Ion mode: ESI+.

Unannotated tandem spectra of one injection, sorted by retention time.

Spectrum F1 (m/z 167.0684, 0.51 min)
mz | 91.058 | 93.070 | 99.032 | 101.064 | 103.053 | 107.052 | 109.064 | 116.011 | 116.987 | 120.080 | 121.083 | 123.037 | 125.093 | 131.050 | 132.048 | 141.055 | 143.998 | 149.017 | 149.050 | 167.067
rel_int | 4 | 2 | 2 | 3 | 4 | 2 | 3 | 4 | 2 | 100 | 12 | 4 | 2 | 2 | 2 | 3 | 3 | 3 | 3 | 32

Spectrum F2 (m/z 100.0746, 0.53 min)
mz | 82.060 | 100.074
rel_int | 4 | 100

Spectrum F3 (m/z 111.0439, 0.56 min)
mz | 87.004 | 111.044
rel_int | 9 | 100

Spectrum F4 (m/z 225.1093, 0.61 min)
mz | 83.050 | 113.058 | 115.034 | 133.028 | 134.086 | 136.038 | 136.935 | 146.060 | 154.052 | 157.084 | 159.967 | 167.055 | 169.057 | 178.098 | 180.030 | 180.076 | 180.101 | 181.053 | 188.052 | 189.110 | 191.075 | 193.050 | 198.108 | 201.974 | 207.128 | 209.083 | 209.155 | 225.109
rel_int | 4 | 5 | 5 | 11 | 4 | 5 | 8 | 4 | 5 | 5 | 5 | 6 | 6 | 6 | 4 | 5 | 4 | 5 | 6 | 8 | 6 | 4 | 4 | 4 | 6 | 5 | 11 | 100

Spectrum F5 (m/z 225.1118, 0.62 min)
mz | 110.092 | 123.079 | 125.099 | 127.109 | 135.070 | 137.062 | 139.052 | 141.053 | 146.020 | 149.141 | 163.099 | 174.026 | 178.082 | 185.081 | 189.040 | 193.060 | 198.044 | 199.142 | 203.043 | 207.057 | 207.082 | 207.104 | 207.140 | 209.090 | 209.152 | 219.016 | 221.024 | 225.109
rel_int | 6 | 4 | 4 | 4 | 5 | 5 | 5 | 4 | 4 | 7 | 4 | 5 | 4 | 5 | 5 | 5 | 5 | 4 | 5 | 7 | 5 | 8 | 4 | 4 | 5 | 4 | 4 | 100

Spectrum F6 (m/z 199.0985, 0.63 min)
mz | 93.071 | 96.044 | 97.052 | 99.044 | 100.991 | 103.075 | 115.077 | 123.042 | 125.060 | 135.082 | 137.053 | 139.075 | 141.055 | 147.035 | 148.076 | 149.033 | 149.077 | 153.089 | 158.979 | 163.074 | 166.061 | 171.050 | 180.071 | 181.092 | 181.125 | 183.102 | 185.063 | 187.027
rel_int | 42 | 33 | 39 | 40 | 49 | 42 | 51 | 91 | 40 | 46 | 40 | 77 | 33 | 54 | 42 | 51 | 35 | 49 | 35 | 63 | 49 | 100 | 33 | 51 | 58 | 74 | 40 | 42

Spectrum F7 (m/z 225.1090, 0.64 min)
mz | 87.044 | 89.060 | 97.027 | 101.022 | 112.999 | 123.013 | 137.088 | 147.100 | 148.053 | 151.075 | 152.058 | 153.092 | 173.013 | 179.072 | 179.113 | 185.047 | 189.125 | 194.097 | 198.112 | 200.036 | 203.014 | 207.066 | 207.091 | 209.042 | 209.154 | 213.049 | 214.014 | 225.109
rel_int | 3 | 4 | 3 | 3 | 4 | 5 | 3 | 3 | 5 | 5 | 5 | 3 | 6 | 4 | 5 | 4 | 3 | 4 | 3 | 3 | 4 | 3 | 4 | 3 | 3 | 4 | 4 | 100

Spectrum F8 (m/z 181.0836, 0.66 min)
mz | 85.021 | 88.949 | 99.077 | 100.048 | 100.082 | 106.915 | 107.023 | 107.075 | 121.065 | 123.047 | 129.093 | 137.058 | 153.047 | 155.042 | 155.072 | 155.104 | 159.051 | 160.059 | 165.087 | 166.083 | 171.033 | 173.046 | 181.085
rel_int | 9 | 8 | 6 | 7 | 6 | 8 | 6 | 7 | 8 | 7 | 6 | 11 | 11 | 7 | 7 | 6 | 8 | 10 | 8 | 7 | 7 | 9 | 100

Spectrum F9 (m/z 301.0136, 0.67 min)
mz | 102.084 | 139.076 | 151.046 | 155.063 | 157.099 | 169.016 | 169.057 | 175.083 | 181.025 | 184.075 | 185.081 | 185.110 | 186.089 | 208.088 | 215.020 | 219.041 | 221.059 | 221.096 | 222.061 | 223.054 | 242.052 | 249.090 | 263.120 | 283.125 | 285.955 | 299.119 | 299.150 | 301.010
rel_int | 3 | 3 | 3 | 5 | 3 | 7 | 3 | 4 | 4 | 3 | 20 | 3 | 24 | 5 | 3 | 9 | 100 | 3 | 12 | 19 | 3 | 3 | 3 | 3 | 3 | 10 | 14 | 16

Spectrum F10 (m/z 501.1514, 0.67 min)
mz | 203.968 | 215.055 | 217.038 | 221.062 | 231.030 | 231.053 | 237.099 | 239.085 | 243.033 | 243.069 | 245.033 | 247.080 | 264.076 | 274.134 | 282.260 | 297.153 | 301.066 | 317.092 | 321.065 | 332.142 | 334.161 | 358.129 | 401.178 | 405.170 | 429.142 | 442.122 | 498.200 | 499.200
rel_int | 48 | 47 | 34 | 47 | 34 | 36 | 42 | 53 | 41 | 38 | 47 | 52 | 36 | 36 | 56 | 38 | 38 | 100 | 55 | 50 | 44 | 53 | 45 | 48 | 45 | 63 | 36 | 47

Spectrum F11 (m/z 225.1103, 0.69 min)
mz | 126.066 | 130.028 | 135.084 | 139.827 | 145.082 | 149.062 | 162.090 | 165.080 | 166.056 | 180.071 | 181.080 | 184.961 | 185.083 | 189.106 | 193.036 | 197.114 | 206.077 | 206.113 | 207.079 | 209.149 | 213.978 | 225.108
rel_int | 5 | 5 | 6 | 9 | 8 | 4 | 4 | 7 | 6 | 5 | 6 | 5 | 6 | 6 | 5 | 4 | 9 | 6 | 9 | 6 | 5 | 100

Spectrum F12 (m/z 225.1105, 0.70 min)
mz | 99.042 | 108.068 | 121.027 | 123.076 | 125.060 | 135.079 | 152.083 | 155.069 | 155.104 | 179.070 | 197.048 | 197.070 | 200.954 | 203.031 | 206.073 | 207.086 | 207.145 | 223.042 | 225.109
rel_int | 7 | 7 | 5 | 13 | 5 | 7 | 5 | 12 | 5 | 5 | 8 | 5 | 6 | 7 | 10 | 6 | 8 | 7 | 100

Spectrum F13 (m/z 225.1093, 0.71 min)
mz | 87.045 | 98.976 | 113.023 | 131.086 | 137.032 | 149.065 | 149.100 | 151.106 | 165.056 | 167.062 | 173.096 | 178.008 | 179.111 | 186.092 | 192.047 | 193.039 | 198.044 | 200.986 | 202.999 | 204.057 | 205.990 | 206.042 | 206.076 | 207.116 | 209.075 | 209.158 | 225.110
rel_int | 7 | 6 | 5 | 7 | 7 | 4 | 7 | 5 | 4 | 5 | 4 | 4 | 6 | 7 | 6 | 4 | 5 | 4 | 8 | 6 | 6 | 3 | 10 | 4 | 4 | 4 | 100

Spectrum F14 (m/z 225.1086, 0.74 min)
mz | 97.098 | 122.093 | 126.043 | 126.063 | 128.173 | 138.090 | 147.085 | 148.045 | 150.013 | 152.034 | 153.087 | 154.085 | 155.106 | 160.023 | 167.069 | 168.091 | 175.079 | 180.057 | 203.019 | 206.010 | 206.077 | 207.064 | 207.095 | 209.151 | 225.109
rel_int | 5 | 6 | 8 | 6 | 4 | 6 | 7 | 6 | 6 | 9 | 5 | 5 | 5 | 8 | 4 | 4 | 5 | 6 | 4 | 5 | 6 | 10 | 11 | 11 | 100

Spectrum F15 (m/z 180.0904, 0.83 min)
mz | 109.036 | 118.043 | 122.041 | 123.039 | 123.058 | 126.103 | 127.050 | 135.079 | 139.008 | 141.956 | 143.097 | 143.161 | 151.065 | 155.001 | 158.071 | 162.089 | 166.036 | 171.085 | 173.047 | 178.076 | 180.093
rel_int | 5 | 10 | 6 | 4 | 4 | 6 | 19 | 5 | 4 | 5 | 4 | 5 | 4 | 4 | 6 | 7 | 6 | 100 | 10 | 5 | 55

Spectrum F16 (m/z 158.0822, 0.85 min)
mz | 99.042 | 106.988 | 111.009 | 111.044 | 111.079 | 121.064 | 133.016 | 139.076 | 140.032 | 141.092
rel_int | 33 | 22 | 23 | 22 | 48 | 36 | 22 | 19 | 21 | 100

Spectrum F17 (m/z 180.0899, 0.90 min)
mz | 95.049 | 118.044 | 123.081 | 124.031 | 125.098 | 127.049 | 137.026 | 143.116 | 144.110 | 150.034 | 151.008 | 158.040 | 159.031 | 162.076 | 170.075 | 171.085 | 171.190 | 172.091 | 176.973 | 180.091
rel_int | 8 | 20 | 7 | 8 | 7 | 14 | 6 | 7 | 7 | 10 | 10 | 10 | 14 | 13 | 10 | 76 | 9 | 12 | 5 | 100

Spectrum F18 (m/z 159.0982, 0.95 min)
mz | 79.053 | 81.070 | 95.084 | 97.063 | 99.083 | 117.035 | 123.080 | 140.035 | 141.090 | 142.093 | 143.109 | 143.190 | 149.046
rel_int | 4 | 6 | 7 | 30 | 7 | 5 | 4 | 6 | 100 | 10 | 4 | 4 | 5

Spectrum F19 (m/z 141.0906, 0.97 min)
mz | 81.066 | 95.080 | 97.062 | 97.096 | 99.077 | 112.955 | 113.096 | 113.963 | 114.090 | 117.039 | 118.045 | 118.096 | 122.062 | 123.046 | 123.081 | 125.091 | 126.044 | 127.051 | 132.057 | 141.089
rel_int | 5 | 4 | 92 | 6 | 7 | 6 | 21 | 4 | 8 | 7 | 25 | 6 | 5 | 6 | 31 | 7 | 7 | 15 | 7 | 100

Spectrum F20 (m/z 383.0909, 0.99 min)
mz | 109.026 | 119.017 | 130.079 | 131.076 | 145.048 | 181.050 | 181.084 | 183.101 | 205.077 | 208.085 | 211.095 | 214.063 | 221.086 | 221.114 | 223.061 | 223.098 | 225.108 | 226.105 | 227.121 | 249.110 | 250.067 | 266.072 | 275.066 | 305.156 | 306.184 | 334.985 | 345.092 | 383.094
rel_int | 7 | 6 | 5 | 8 | 5 | 4 | 15 | 14 | 6 | 5 | 18 | 4 | 8 | 5 | 6 | 17 | 100 | 9 | 10 | 5 | 6 | 5 | 9 | 5 | 5 | 5 | 7 | 45

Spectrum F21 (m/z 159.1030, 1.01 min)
mz | 81.071 | 84.961 | 93.072 | 95.091 | 97.065 | 99.079 | 101.057 | 106.990 | 113.097 | 123.060 | 123.079 | 131.034 | 139.026 | 141.089 | 145.940 | 159.099
rel_int | 9 | 6 | 5 | 5 | 79 | 19 | 6 | 5 | 8 | 5 | 16 | 5 | 6 | 100 | 10 | 13

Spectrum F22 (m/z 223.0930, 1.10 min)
mz | 83.049 | 93.075 | 100.052 | 123.078 | 126.953 | 139.048 | 139.112 | 147.064 | 151.073 | 153.094 | 167.992 | 178.060 | 179.086 | 179.110 | 183.036 | 184.076 | 185.067 | 188.098 | 193.032 | 195.112 | 205.027 | 205.060 | 206.087 | 207.054 | 223.092
rel_int | 6 | 5 | 7 | 7 | 4 | 5 | 3 | 5 | 5 | 6 | 4 | 3 | 4 | 4 | 9 | 6 | 4 | 4 | 4 | 4 | 4 | 4 | 5 | 6 | 100

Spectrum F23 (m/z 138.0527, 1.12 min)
mz | 91.044 | 93.070 | 95.087 | 96.045 | 97.064 | 109.065 | 111.048 | 118.034 | 120.043 | 121.029 | 121.067 | 122.032 | 123.077 | 126.040 | 138.054
rel_int | 10 | 9 | 6 | 6 | 12 | 7 | 5 | 3 | 6 | 13 | 5 | 7 | 6 | 7 | 100

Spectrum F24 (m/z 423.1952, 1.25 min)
mz | 110.075 | 123.041 | 133.089 | 139.038 | 140.045 | 147.044 | 158.090 | 163.020 | 165.055 | 169.049 | 192.081 | 207.065 | 219.075 | 219.100 | 223.094 | 225.110 | 226.110 | 233.072 | 242.949 | 261.063 | 265.070 | 267.121 | 291.081 | 292.097 | 381.089 | 381.113 | 383.132 | 421.116
rel_int | 9 | 15 | 6 | 42 | 5 | 7 | 5 | 5 | 5 | 6 | 4 | 7 | 7 | 9 | 89 | 100 | 17 | 6 | 5 | 13 | 9 | 8 | 39 | 6 | 5 | 5 | 5 | 5

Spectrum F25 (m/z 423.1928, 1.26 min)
mz | 115.057 | 123.043 | 130.041 | 139.039 | 147.045 | 165.054 | 183.102 | 207.099 | 211.023 | 213.107 | 221.076 | 223.093 | 224.100 | 225.065 | 225.108 | 226.110 | 227.087 | 233.106 | 250.079 | 253.076 | 265.066 | 265.139 | 275.043 | 291.085 | 292.086 | 336.141 | 343.103 | 350.136
rel_int | 4 | 9 | 3 | 21 | 6 | 9 | 4 | 4 | 3 | 3 | 7 | 100 | 11 | 3 | 43 | 3 | 5 | 3 | 5 | 4 | 3 | 5 | 3 | 42 | 6 | 4 | 4 | 3

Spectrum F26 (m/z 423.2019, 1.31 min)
mz | 101.059 | 123.042 | 139.036 | 165.047 | 181.010 | 207.069 | 221.083 | 223.092 | 224.102 | 225.070 | 225.109 | 226.117 | 227.089 | 230.111 | 233.073 | 235.071 | 243.123 | 245.079 | 249.076 | 261.026 | 262.059 | 280.021 | 289.074 | 291.087 | 292.092 | 324.130 | 359.157 | 398.712
rel_int | 3 | 8 | 18 | 4 | 2 | 3 | 3 | 100 | 9 | 2 | 41 | 4 | 4 | 3 | 3 | 3 | 2 | 3 | 3 | 2 | 3 | 3 | 2 | 25 | 3 | 3 | 3 | 3

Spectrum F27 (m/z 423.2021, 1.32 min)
mz | 87.045 | 104.104 | 121.026 | 123.045 | 124.048 | 139.038 | 147.078 | 151.148 | 165.055 | 181.077 | 190.055 | 205.139 | 207.103 | 223.093 | 224.091 | 225.077 | 225.110 | 232.943 | 252.128 | 253.070 | 259.066 | 274.077 | 277.093 | 291.087 | 292.097 | 293.084 | 332.068 | 423.205
rel_int | 3 | 4 | 3 | 11 | 6 | 18 | 3 | 3 | 6 | 3 | 3 | 3 | 4 | 100 | 8 | 4 | 40 | 3 | 3 | 3 | 3 | 3 | 5 | 26 | 4 | 4 | 3 | 3

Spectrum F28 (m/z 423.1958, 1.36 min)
mz | 123.041 | 123.115 | 131.084 | 139.005 | 139.039 | 140.048 | 147.112 | 152.998 | 165.053 | 167.076 | 179.072 | 198.115 | 207.105 | 223.094 | 223.127 | 224.098 | 225.109 | 226.146 | 227.976 | 236.103 | 264.080 | 267.124 | 291.089 | 292.089 | 293.100 | 307.022 | 317.038 | 356.949
rel_int | 4 | 2 | 2 | 2 | 13 | 3 | 2 | 2 | 6 | 2 | 4 | 2 | 2 | 100 | 2 | 12 | 64 | 3 | 2 | 2 | 2 | 2 | 36 | 3 | 2 | 2 | 2 | 2

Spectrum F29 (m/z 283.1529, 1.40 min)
mz | 89.062 | 97.055 | 113.056 | 114.101 | 128.064 | 133.085 | 140.986 | 141.010 | 155.001 | 159.084 | 161.012 | 173.096 | 191.021 | 193.078 | 197.046 | 223.094 | 231.091 | 231.135 | 241.141 | 260.089 | 265.073 | 273.059 | 275.074 | 281.139 | 283.150
rel_int | 11 | 4 | 4 | 4 | 5 | 12 | 5 | 3 | 5 | 3 | 4 | 4 | 5 | 6 | 9 | 14 | 5 | 6 | 6 | 3 | 3 | 4 | 4 | 3 | 100

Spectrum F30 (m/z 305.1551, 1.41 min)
mz | 83.086 | 98.975 | 108.040 | 137.059 | 151.075 | 151.109 | 159.065 | 159.086 | 166.095 | 167.100 | 173.049 | 176.947 | 179.112 | 182.069 | 216.067 | 259.049 | 261.062 | 265.057 | 273.099 | 280.152 | 287.109 | 289.136 | 303.096 | 305.156
rel_int | 7 | 6 | 8 | 17 | 8 | 7 | 7 | 10 | 8 | 6 | 8 | 8 | 4 | 8 | 17 | 8 | 5 | 5 | 5 | 7 | 6 | 5 | 5 | 100

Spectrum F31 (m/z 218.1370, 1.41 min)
mz | 99.044 | 101.005 | 101.059 | 104.007 | 121.033 | 123.079 | 128.076 | 128.988 | 133.016 | 135.051 | 144.078 | 147.080 | 149.094 | 155.098 | 165.052 | 165.089 | 167.109 | 183.102 | 184.102 | 189.045 | 189.092 | 193.016 | 197.051 | 199.095 | 200.128 | 201.113 | 203.936 | 211.077
rel_int | 6 | 3 | 4 | 3 | 5 | 8 | 4 | 3 | 3 | 3 | 3 | 4 | 4 | 6 | 7 | 12 | 3 | 100 | 7 | 5 | 3 | 3 | 5 | 6 | 6 | 12 | 4 | 4

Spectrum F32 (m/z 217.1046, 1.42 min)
mz | 93.018 | 93.070 | 99.044 | 115.076 | 123.082 | 125.053 | 127.074 | 128.954 | 137.052 | 137.076 | 137.093 | 140.078 | 141.048 | 150.025 | 153.042 | 155.106 | 155.124 | 157.052 | 165.089 | 172.060 | 173.079 | 183.101 | 184.113 | 189.039 | 193.005 | 201.111 | 202.120 | 217.106
rel_int | 5 | 5 | 3 | 3 | 8 | 4 | 5 | 5 | 6 | 4 | 3 | 4 | 3 | 5 | 5 | 4 | 5 | 4 | 10 | 8 | 3 | 100 | 7 | 5 | 4 | 16 | 4 | 10

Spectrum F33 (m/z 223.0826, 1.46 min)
mz | 126.020 | 127.037 | 135.088 | 137.060 | 141.068 | 145.010 | 163.044 | 177.094 | 189.123 | 197.148 | 207.055 | 213.929 | 217.071 | 221.077
rel_int | 74 | 44 | 100 | 46 | 44 | 95 | 64 | 56 | 49 | 72 | 67 | 80 | 54 | 54

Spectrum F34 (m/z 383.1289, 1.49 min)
mz | 131.049 | 142.975 | 167.029 | 181.081 | 183.097 | 193.002 | 209.083 | 212.109 | 213.028 | 221.080 | 223.043 | 223.095 | 224.087 | 225.077 | 225.108 | 259.046 | 264.053 | 267.059 | 291.089 | 300.082 | 302.119 | 311.038 | 329.102 | 335.127 | 361.111 | 378.886 | 381.145 | 383.130
rel_int | 5 | 4 | 5 | 4 | 37 | 4 | 8 | 9 | 6 | 8 | 12 | 41 | 5 | 4 | 4 | 4 | 6 | 12 | 5 | 6 | 5 | 5 | 4 | 5 | 7 | 5 | 11 | 100

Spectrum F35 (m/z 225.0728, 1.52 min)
mz | 81.030 | 93.075 | 99.044 | 101.056 | 115.957 | 137.025 | 138.101 | 139.037 | 151.043 | 161.103 | 178.999 | 183.151 | 192.043 | 193.097 | 200.051 | 207.134 | 209.077 | 209.139 | 221.036
rel_int | 49 | 56 | 46 | 65 | 42 | 49 | 40 | 46 | 44 | 42 | 100 | 42 | 67 | 56 | 79 | 95 | 60 | 51 | 49

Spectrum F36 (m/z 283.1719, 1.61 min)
mz | 89.059 | 122.067 | 133.084 | 155.059 | 165.070 | 170.094 | 174.063 | 177.004 | 177.105 | 178.068 | 190.131 | 191.034 | 212.068 | 221.107 | 221.146 | 235.092 | 239.148 | 240.171 | 257.070 | 261.065 | 265.138 | 266.117 | 270.069 | 281.128
rel_int | 100 | 32 | 71 | 38 | 35 | 25 | 29 | 57 | 40 | 43 | 25 | 33 | 59 | 30 | 29 | 27 | 51 | 52 | 37 | 29 | 92 | 44 | 43 | 29

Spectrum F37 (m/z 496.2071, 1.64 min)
mz | 123.045 | 125.057 | 139.044 | 151.035 | 153.056 | 154.060 | 181.040 | 184.071 | 185.079 | 236.056 | 241.036 | 253.107 | 265.114 | 273.067 | 281.100 | 283.152 | 285.162 | 287.009 | 298.028 | 299.145 | 309.130 | 311.119 | 315.071 | 317.139 | 347.132 | 379.097 | 414.091 | 491.752
rel_int | 7 | 12 | 11 | 6 | 25 | 7 | 7 | 8 | 100 | 7 | 7 | 16 | 10 | 7 | 9 | 8 | 7 | 8 | 7 | 8 | 9 | 9 | 7 | 7 | 11 | 7 | 8 | 8

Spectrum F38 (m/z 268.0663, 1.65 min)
mz | 81.033 | 128.986 | 130.012 | 133.088 | 135.079 | 159.079 | 163.072 | 173.090 | 179.090 | 181.045 | 183.068 | 187.092 | 187.156 | 190.097 | 191.044 | 199.036 | 200.995 | 205.053 | 209.077 | 209.103 | 231.134 | 234.156 | 241.152 | 249.099 | 249.157 | 250.157 | 258.116 | 261.035
rel_int | 68 | 61 | 59 | 59 | 59 | 51 | 59 | 93 | 88 | 54 | 100 | 59 | 56 | 85 | 56 | 63 | 56 | 61 | 54 | 73 | 68 | 61 | 100 | 66 | 54 | 54 | 56 | 68

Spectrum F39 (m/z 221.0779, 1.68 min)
mz | 98.976 | 138.043 | 139.038 | 151.040 | 157.016 | 161.087 | 163.076 | 165.099 | 167.082 | 171.024 | 177.129 | 181.085 | 185.118 | 193.798 | 197.093 | 198.954 | 201.044 | 203.123 | 209.051 | 210.048 | 221.082
rel_int | 7 | 9 | 6 | 7 | 5 | 10 | 10 | 6 | 7 | 8 | 8 | 8 | 7 | 8 | 6 | 6 | 8 | 7 | 11 | 10 | 100

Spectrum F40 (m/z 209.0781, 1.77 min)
mz | 99.046 | 105.067 | 116.079 | 124.110 | 149.058 | 151.113 | 153.093 | 162.049 | 165.122 | 186.086 | 191.142 | 192.062 | 193.164 | 209.080
rel_int | 6 | 5 | 5 | 5 | 8 | 6 | 12 | 5 | 4 | 5 | 3 | 4 | 4 | 100

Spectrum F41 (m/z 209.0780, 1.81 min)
mz | 99.042 | 105.071 | 107.087 | 110.976 | 111.082 | 139.085 | 151.071 | 169.125 | 191.141 | 193.087 | 209.076
rel_int | 6 | 10 | 7 | 6 | 5 | 4 | 8 | 4 | 11 | 3 | 100

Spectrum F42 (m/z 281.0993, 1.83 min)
mz | 109.025 | 110.982 | 135.132 | 141.011 | 154.057 | 163.011 | 165.065 | 166.020 | 171.054 | 185.081 | 193.048 | 201.006 | 217.038 | 221.081 | 223.057 | 226.026 | 234.059 | 237.037 | 238.052 | 257.997 | 259.023 | 259.064 | 260.073 | 263.097 | 265.138 | 268.069 | 277.078 | 281.098
rel_int | 9 | 11 | 10 | 11 | 9 | 10 | 11 | 10 | 9 | 20 | 10 | 11 | 16 | 9 | 13 | 11 | 11 | 10 | 9 | 12 | 11 | 33 | 9 | 12 | 13 | 100 | 22 | 13

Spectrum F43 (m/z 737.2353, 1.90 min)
mz | 153.055 | 158.994 | 165.145 | 167.063 | 185.081 | 186.084 | 194.058 | 197.082 | 203.029 | 268.081 | 303.074 | 329.125 | 351.058 | 403.085 | 432.126 | 445.092 | 451.081 | 497.151 | 498.152 | 498.652 | 498.695 | 499.151 | 499.201 | 499.660 | 500.141 | 501.156 | 517.119 | 535.133
rel_int | 10 | 8 | 7 | 7 | 52 | 12 | 7 | 7 | 10 | 9 | 9 | 8 | 7 | 10 | 14 | 9 | 7 | 9 | 100 | 49 | 8 | 20 | 9 | 14 | 9 | 23 | 21 | 15

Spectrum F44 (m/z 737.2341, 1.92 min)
mz | 127.026 | 133.054 | 154.063 | 163.070 | 185.080 | 187.022 | 233.152 | 259.144 | 275.037 | 283.047 | 309.068 | 333.132 | 340.101 | 357.088 | 391.122 | 403.092 | 468.189 | 486.714 | 498.152 | 498.747 | 499.152 | 499.652 | 501.160 | 502.160 | 517.140 | 518.276 | 543.130 | 586.141
rel_int | 3 | 5 | 3 | 3 | 23 | 3 | 3 | 4 | 4 | 4 | 6 | 4 | 3 | 4 | 4 | 3 | 5 | 4 | 100 | 4 | 3 | 4 | 15 | 3 | 4 | 4 | 3 | 3

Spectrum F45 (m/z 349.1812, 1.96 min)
mz | 109.022 | 123.025 | 125.024 | 125.058 | 126.060 | 127.036 | 137.062 | 139.039 | 140.044 | 153.055 | 154.063 | 155.066 | 159.122 | 166.092 | 169.051 | 170.052 | 172.084 | 185.080 | 185.191 | 186.084 | 187.088 | 193.073 | 194.062 | 198.075 | 199.059 | 293.103 | 331.181 | 349.183
rel_int | 2 | 1 | 2 | 17 | 3 | 1 | 1 | 3 | 3 | 27 | 12 | 3 | 1 | 2 | 1 | 4 | 1 | 100 | 2 | 12 | 3 | 1 | 2 | 2 | 2 | 1 | 1 | 61

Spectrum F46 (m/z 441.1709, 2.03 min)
mz | 125.061 | 137.056 | 184.070 | 197.052 | 201.017 | 203.069 | 215.132 | 216.168 | 221.088 | 222.090 | 241.139 | 251.128 | 252.135 | 253.110 | 255.121 | 257.133 | 263.066 | 267.170 | 280.079 | 282.183 | 283.160 | 298.057 | 306.153 | 338.089 | 349.083 | 431.114 | 439.212 | 441.175
rel_int | 5 | 5 | 4 | 5 | 4 | 4 | 6 | 7 | 5 | 5 | 11 | 20 | 8 | 4 | 7 | 6 | 5 | 5 | 4 | 5 | 4 | 5 | 9 | 5 | 5 | 4 | 7 | 100

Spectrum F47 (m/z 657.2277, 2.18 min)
mz | 95.051 | 149.100 | 156.010 | 157.012 | 166.100 | 201.131 | 203.105 | 207.136 | 238.078 | 254.031 | 269.135 | 271.032 | 272.038 | 273.029 | 281.135 | 311.144 | 339.129 | 342.189 | 369.214 | 375.236 | 399.182 | 409.176 | 410.198 | 411.198 | 467.160 | 506.985 | 548.330 | 622.943
rel_int | 3 | 4 | 44 | 5 | 2 | 3 | 3 | 8 | 3 | 3 | 6 | 100 | 16 | 7 | 3 | 3 | 3 | 3 | 3 | 3 | 4 | 4 | 4 | 4 | 4 | 3 | 3 | 2

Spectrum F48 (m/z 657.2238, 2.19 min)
mz | 81.033 | 83.049 | 95.087 | 125.988 | 129.068 | 137.111 | 141.053 | 156.011 | 157.015 | 158.007 | 207.141 | 271.031 | 272.034 | 273.024 | 283.158 | 296.843 | 337.100 | 357.190 | 369.187 | 383.172 | 385.157 | 409.180 | 476.292 | 481.953 | 557.315 | 599.370 | 643.890 | 647.011
rel_int | 6 | 4 | 4 | 3 | 3 | 3 | 3 | 39 | 7 | 7 | 9 | 100 | 11 | 3 | 3 | 4 | 3 | 6 | 4 | 3 | 4 | 3 | 3 | 3 | 3 | 3 | 3 | 4

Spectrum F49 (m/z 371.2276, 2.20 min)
mz | 89.058 | 108.074 | 126.069 | 131.069 | 133.057 | 133.086 | 134.089 | 135.047 | 143.115 | 150.096 | 173.020 | 177.109 | 178.106 | 189.119 | 204.085 | 215.053 | 226.126 | 227.048 | 240.160 | 265.086 | 270.111 | 276.090 | 311.104 | 333.172 | 341.125 | 369.189 | 369.222 | 371.230
rel_int | 80 | 8 | 6 | 6 | 6 | 100 | 16 | 6 | 6 | 10 | 7 | 42 | 6 | 7 | 7 | 7 | 6 | 8 | 9 | 7 | 7 | 8 | 7 | 8 | 9 | 27 | 11 | 71

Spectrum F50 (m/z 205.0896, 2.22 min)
mz | 107.082 | 109.063 | 117.029 | 119.077 | 125.092 | 127.075 | 133.106 | 136.083 | 139.053 | 149.097 | 151.116 | 157.080 | 159.066 | 161.065 | 162.996 | 163.015 | 165.127 | 169.119 | 174.093 | 179.095 | 181.033 | 181.059 | 183.076 | 187.098 | 200.986 | 205.087
rel_int | 9 | 12 | 9 | 8 | 6 | 5 | 4 | 9 | 7 | 33 | 7 | 6 | 7 | 25 | 7 | 6 | 6 | 21 | 8 | 6 | 8 | 7 | 6 | 5 | 6 | 100

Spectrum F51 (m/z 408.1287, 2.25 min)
mz | 106.027 | 109.024 | 123.042 | 124.038 | 127.040 | 166.049 | 167.111 | 175.106 | 179.107 | 196.057 | 212.073 | 216.146 | 223.089 | 232.141 | 235.773 | 243.094 | 250.073 | 251.091 | 259.098 | 268.083 | 287.131 | 333.090 | 335.123 | 342.113 | 349.182 | 367.147 | 406.048 | 408.126
rel_int | 19 | 6 | 9 | 100 | 12 | 10 | 8 | 7 | 6 | 7 | 6 | 6 | 6 | 7 | 9 | 7 | 30 | 6 | 6 | 43 | 10 | 6 | 6 | 9 | 15 | 8 | 6 | 64
